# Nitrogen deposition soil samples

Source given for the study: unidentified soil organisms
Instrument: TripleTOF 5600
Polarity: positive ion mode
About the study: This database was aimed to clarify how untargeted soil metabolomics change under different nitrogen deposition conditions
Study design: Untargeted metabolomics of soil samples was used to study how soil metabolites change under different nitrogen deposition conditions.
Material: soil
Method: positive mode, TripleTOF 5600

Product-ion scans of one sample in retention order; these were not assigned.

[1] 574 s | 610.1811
```
Mz: 593.506; intensity: 10
Mz: 593.475; intensity: 29
Mz: 593.453; intensity: 34
Mz: 592.545; intensity: 10
Mz: 592.516; intensity: 24
Mz: 575.415; intensity: 9
Mz: 413.382; intensity: 77
Mz: 395.367; intensity: 65
Mz: 355.066; intensity: 100
Mz: 298.309; intensity: 33
Mz: 297.248; intensity: 28
Mz: 281.064; intensity: 20
Mz: 281.053; intensity: 11
Mz: 266.997; intensity: 26
Mz: 251.229; intensity: 8
Mz: 221.084; intensity: 31
Mz: 201.163; intensity: 17
Mz: 183.140; intensity: 20
Mz: 147.065; intensity: 13
Mz: 133.101; intensity: 12
Mz: 123.114; intensity: 18
Mz: 121.103; intensity: 15
```

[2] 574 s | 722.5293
```
Mz: 705.657; intensity: 48
Mz: 705.615; intensity: 24
Mz: 704.562; intensity: 48
Mz: 687.623; intensity: 36
Mz: 686.623; intensity: 12
Mz: 686.523; intensity: 12
Mz: 669.494; intensity: 47
Mz: 542.454; intensity: 100
Mz: 441.378; intensity: 38
Mz: 425.350; intensity: 9
Mz: 386.337; intensity: 45
Mz: 386.320; intensity: 9
Mz: 298.308; intensity: 16
Mz: 291.227; intensity: 23
Mz: 288.238; intensity: 54
Mz: 161.130; intensity: 6
Mz: 111.116; intensity: 5
Mz: 89.061; intensity: 13
Mz: 86.097; intensity: 4
```

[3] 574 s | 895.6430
```
Mz: 895.647; intensity: 97
Mz: 859.672; intensity: 38
Mz: 746.527; intensity: 13
Mz: 722.568; intensity: 13
Mz: 701.622; intensity: 60
Mz: 701.595; intensity: 28
Mz: 683.626; intensity: 6
Mz: 683.590; intensity: 8
Mz: 665.660; intensity: 4
Mz: 665.624; intensity: 29
Mz: 665.588; intensity: 75
Mz: 615.472; intensity: 12
Mz: 437.304; intensity: 7
Mz: 267.151; intensity: 5
Mz: 195.037; intensity: 100
Mz: 134.973; intensity: 6
Mz: 116.971; intensity: 5
```

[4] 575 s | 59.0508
```
Mz: 53.003; intensity: 4
Mz: 44.025; intensity: 5
Mz: 43.021; intensity: 100
Mz: 42.014; intensity: 12
Mz: 41.043; intensity: 3
```

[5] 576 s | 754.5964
```
Mz: 737.586; intensity: 32
Mz: 737.525; intensity: 5
Mz: 736.629; intensity: 11
Mz: 719.627; intensity: 11
Mz: 719.593; intensity: 100
Mz: 718.650; intensity: 11
Mz: 709.680; intensity: 16
Mz: 681.646; intensity: 67
Mz: 681.631; intensity: 10
Mz: 645.624; intensity: 20
Mz: 589.478; intensity: 10
Mz: 398.358; intensity: 4
Mz: 395.340; intensity: 35
Mz: 330.181; intensity: 7
Mz: 310.314; intensity: 21
Mz: 247.238; intensity: 6
Mz: 231.177; intensity: 6
Mz: 163.071; intensity: 8
Mz: 85.029; intensity: 5
Mz: 55.061; intensity: 4
```

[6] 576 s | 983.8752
```
Mz: 983.864; intensity: 100
Mz: 965.866; intensity: 28
Mz: 947.875; intensity: 3
Mz: 947.802; intensity: 3
Mz: 876.685; intensity: 4
Mz: 683.615; intensity: 5
Mz: 683.582; intensity: 3
Mz: 666.614; intensity: 2
Mz: 665.587; intensity: 54
Mz: 401.346; intensity: 26
Mz: 384.326; intensity: 17
Mz: 335.255; intensity: 4
```

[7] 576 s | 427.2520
```
Mz: 427.253; intensity: 100
Mz: 409.414; intensity: 3
Mz: 409.341; intensity: 8
Mz: 261.081; intensity: 15
Mz: 247.065; intensity: 33
Mz: 219.038; intensity: 4
Mz: 194.998; intensity: 3
Mz: 180.982; intensity: 4
Mz: 179.001; intensity: 93
Mz: 175.151; intensity: 3
Mz: 164.986; intensity: 73
Mz: 162.964; intensity: 4
Mz: 135.111; intensity: 6
Mz: 81.069; intensity: 3
```

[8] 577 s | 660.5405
```
Mz: 660.550; intensity: 20
Mz: 642.495; intensity: 59
Mz: 625.513; intensity: 29
Mz: 625.483; intensity: 48
Mz: 625.416; intensity: 87
Mz: 607.519; intensity: 29
Mz: 607.484; intensity: 48
Mz: 507.406; intensity: 100
Mz: 467.372; intensity: 8
Mz: 313.274; intensity: 51
Mz: 313.261; intensity: 65
Mz: 269.164; intensity: 25
Mz: 161.094; intensity: 5
Mz: 153.116; intensity: 29
Mz: 80.049; intensity: 3
```

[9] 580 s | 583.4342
```
Mz: 583.438; intensity: 100
Mz: 565.451; intensity: 10
Mz: 565.415; intensity: 15
Mz: 491.388; intensity: 10
Mz: 473.324; intensity: 2
Mz: 340.291; intensity: 3
Mz: 335.274; intensity: 3
Mz: 335.257; intensity: 13
Mz: 231.175; intensity: 4
Mz: 213.162; intensity: 3
Mz: 147.118; intensity: 3
Mz: 145.064; intensity: 4
Mz: 143.105; intensity: 3
Mz: 135.114; intensity: 5
Mz: 119.086; intensity: 5
Mz: 107.089; intensity: 2
Mz: 105.068; intensity: 3
Mz: 95.085; intensity: 4
Mz: 91.054; intensity: 2
Mz: 81.072; intensity: 7
Mz: 79.057; intensity: 10
Mz: 67.058; intensity: 4
```

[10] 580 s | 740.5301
```
Mz: 740.526; intensity: 57
Mz: 723.618; intensity: 28
Mz: 723.525; intensity: 25
Mz: 722.562; intensity: 9
Mz: 705.502; intensity: 10
Mz: 705.479; intensity: 26
Mz: 687.566; intensity: 11
Mz: 687.521; intensity: 10
Mz: 687.484; intensity: 44
Mz: 681.637; intensity: 76
Mz: 673.485; intensity: 38
Mz: 673.460; intensity: 36
Mz: 663.641; intensity: 42
Mz: 663.608; intensity: 19
Mz: 655.452; intensity: 46
Mz: 645.623; intensity: 83
Mz: 449.327; intensity: 100
Mz: 431.324; intensity: 8
Mz: 413.305; intensity: 24
Mz: 401.262; intensity: 9
Mz: 381.387; intensity: 22
Mz: 373.274; intensity: 13
```

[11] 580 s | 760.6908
```
Mz: 760.686; intensity: 5
Mz: 745.489; intensity: 7
Mz: 743.518; intensity: 4
Mz: 725.518; intensity: 6
Mz: 701.619; intensity: 46
Mz: 683.604; intensity: 21
Mz: 666.575; intensity: 4
Mz: 665.595; intensity: 100
Mz: 401.357; intensity: 19
Mz: 384.328; intensity: 24
Mz: 355.299; intensity: 5
```

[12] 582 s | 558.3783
```
Mz: 558.386; intensity: 5
Mz: 540.415; intensity: 10
Mz: 375.257; intensity: 90
Mz: 373.237; intensity: 100
Mz: 281.205; intensity: 7
Mz: 205.132; intensity: 4
Mz: 185.119; intensity: 4
Mz: 151.114; intensity: 36
Mz: 149.092; intensity: 16
Mz: 147.081; intensity: 5
Mz: 133.100; intensity: 10
Mz: 133.085; intensity: 3
Mz: 123.119; intensity: 11
Mz: 121.104; intensity: 12
Mz: 93.068; intensity: 4
Mz: 89.059; intensity: 18
Mz: 81.070; intensity: 4
Mz: 79.054; intensity: 4
Mz: 67.054; intensity: 5
```
